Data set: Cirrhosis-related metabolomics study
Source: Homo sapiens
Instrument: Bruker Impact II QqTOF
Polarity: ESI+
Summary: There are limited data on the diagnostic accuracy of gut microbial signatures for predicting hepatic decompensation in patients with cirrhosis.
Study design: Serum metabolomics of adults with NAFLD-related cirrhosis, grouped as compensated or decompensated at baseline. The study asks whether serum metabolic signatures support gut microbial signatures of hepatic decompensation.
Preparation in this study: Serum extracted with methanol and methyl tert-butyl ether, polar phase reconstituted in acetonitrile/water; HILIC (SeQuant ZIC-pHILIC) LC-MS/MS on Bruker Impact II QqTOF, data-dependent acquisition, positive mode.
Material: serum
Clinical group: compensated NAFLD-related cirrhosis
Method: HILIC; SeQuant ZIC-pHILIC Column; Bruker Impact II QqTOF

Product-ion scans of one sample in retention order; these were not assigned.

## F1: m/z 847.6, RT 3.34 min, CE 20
strong (>30%): 89.1 103.1 131.1 133.1 177.1 185.1 191.1 333.2 575.5
medium (5-30%): 147.1

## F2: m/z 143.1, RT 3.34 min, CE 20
strong (>30%): 98.1 126.1

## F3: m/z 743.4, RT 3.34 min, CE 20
strong (>30%): 89.1 133.1 333.2
medium (5-30%): 73.1 87.0 87.1 103.1 147.1 161.1 177.1 191.1 334.2

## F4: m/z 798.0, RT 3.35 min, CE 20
strong (>30%): 89.1 101.1 103.1 133.1 147.1 333.2
medium (5-30%): 87.1 101.1 131.1 145.1 177.1 191.1

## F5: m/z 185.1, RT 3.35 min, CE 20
strong (>30%): 98.1 126.1
medium (5-30%): 100.1 125.1 127.1 143.1 185.1
weak (<5%): 70.1

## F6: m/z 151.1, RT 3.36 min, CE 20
strong (>30%): 89.1

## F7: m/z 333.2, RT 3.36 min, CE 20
strong (>30%): 333.2
medium (5-30%): 96.0 136.1 138.1 148.1 162.1 174.1 190.1 215.1 216.1 231.1 233.1 291.1 315.1

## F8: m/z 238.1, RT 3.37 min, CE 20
strong (>30%): 88.0 107.1 134.1 238.1
medium (5-30%): 70.0 86.0 87.0 119.1 145.1 192.1

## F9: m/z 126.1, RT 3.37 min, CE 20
strong (>30%): 70.1 98.1 126.1
medium (5-30%): 69.0

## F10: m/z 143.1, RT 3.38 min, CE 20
strong (>30%): 98.1 126.1

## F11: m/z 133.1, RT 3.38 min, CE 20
strong (>30%): 86.1

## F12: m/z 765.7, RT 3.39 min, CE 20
strong (>30%): 333.2
medium (5-30%): 89.1 103.1 133.1 145.1 147.1 177.1 191.1 205.1 334.2
weak (<5%): 87.1 101.1 101.1 131.1

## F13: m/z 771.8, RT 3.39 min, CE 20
strong (>30%): 89.1 103.1 133.1 333.2
medium (5-30%): 87.1 101.1 129.1 147.1 177.1 191.1 205.1 315.1 334.2 335.2

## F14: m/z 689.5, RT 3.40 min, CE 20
strong (>30%): 89.1 103.1 133.1 147.1 333.2
medium (5-30%): 87.0 177.1 191.1

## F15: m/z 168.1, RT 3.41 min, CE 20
strong (>30%): 89.1
medium (5-30%): 90.1 133.1 151.1
weak (<5%): 70.1 107.1 107.1

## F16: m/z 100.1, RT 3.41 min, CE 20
strong (>30%): 100.1

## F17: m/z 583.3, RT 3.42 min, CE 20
strong (>30%): 583.3
medium (5-30%): 295.1 297.1 581.2
weak (<5%): 253.1 298.1 333.2 522.2 523.2 537.3

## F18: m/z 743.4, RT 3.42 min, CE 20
strong (>30%): 333.2
medium (5-30%): 89.1 101.1 103.1 115.1 117.1 133.1 147.1 159.1 177.1 191.1 334.2
weak (<5%): 73.0 101.1

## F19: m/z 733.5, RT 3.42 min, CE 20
strong (>30%): 89.1 103.1 133.1 147.1 177.1 333.2
medium (5-30%): 101.1 115.1 117.1 129.1 145.1 159.1 191.1 249.2

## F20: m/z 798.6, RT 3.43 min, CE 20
strong (>30%): 89.1 103.1 133.1 147.1 191.1 205.1 333.2
medium (5-30%): 87.0 87.1 101.1 129.1 145.1 177.1 235.2

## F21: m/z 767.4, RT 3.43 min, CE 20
strong (>30%): 333.2
medium (5-30%): 89.1 103.1 133.1 147.1 334.2
weak (<5%): 87.0 87.1 101.1 129.1 159.1 161.1 177.1 191.1

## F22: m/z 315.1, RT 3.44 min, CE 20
strong (>30%): 269.1 297.1 315.1
medium (5-30%): 87.0 100.1 103.0 315.2

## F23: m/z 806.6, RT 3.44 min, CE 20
strong (>30%): 87.1 89.1 103.1 133.1 147.1 333.2
medium (5-30%): 101.1 101.1 115.1 117.1 159.1 191.1 205.1 806.6

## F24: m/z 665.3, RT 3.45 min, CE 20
strong (>30%): 333.2
medium (5-30%): 89.1 103.1 133.1 177.1 315.1 334.2

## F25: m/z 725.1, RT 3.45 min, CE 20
strong (>30%): 89.1 333.2
medium (5-30%): 87.1 101.1 103.1 133.1 147.1 177.1 191.1 315.1 334.2

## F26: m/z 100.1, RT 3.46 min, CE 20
strong (>30%): 100.1

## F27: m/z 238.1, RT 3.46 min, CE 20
strong (>30%): 88.0 107.1 134.1 238.1
medium (5-30%): 70.0 86.0 87.0 119.1 135.1 145.1 146.1 151.1 158.1 192.1

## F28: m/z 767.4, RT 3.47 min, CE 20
strong (>30%): 333.2
medium (5-30%): 89.1 103.1 117.1 133.1 147.1 334.2
weak (<5%): 131.1 145.1 177.1 191.1 335.2 767.4

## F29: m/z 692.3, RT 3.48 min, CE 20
strong (>30%): 89.1 103.1 133.1 147.1 333.2
medium (5-30%): 73.1 101.1 101.1 129.1 145.1 177.1 191.1 205.2 334.2

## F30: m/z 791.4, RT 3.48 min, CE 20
strong (>30%): 333.2
medium (5-30%): 87.0 87.1 89.1 103.1 117.1 131.1 133.1 147.1 177.1 191.1 205.1 334.2
weak (<5%): 73.1
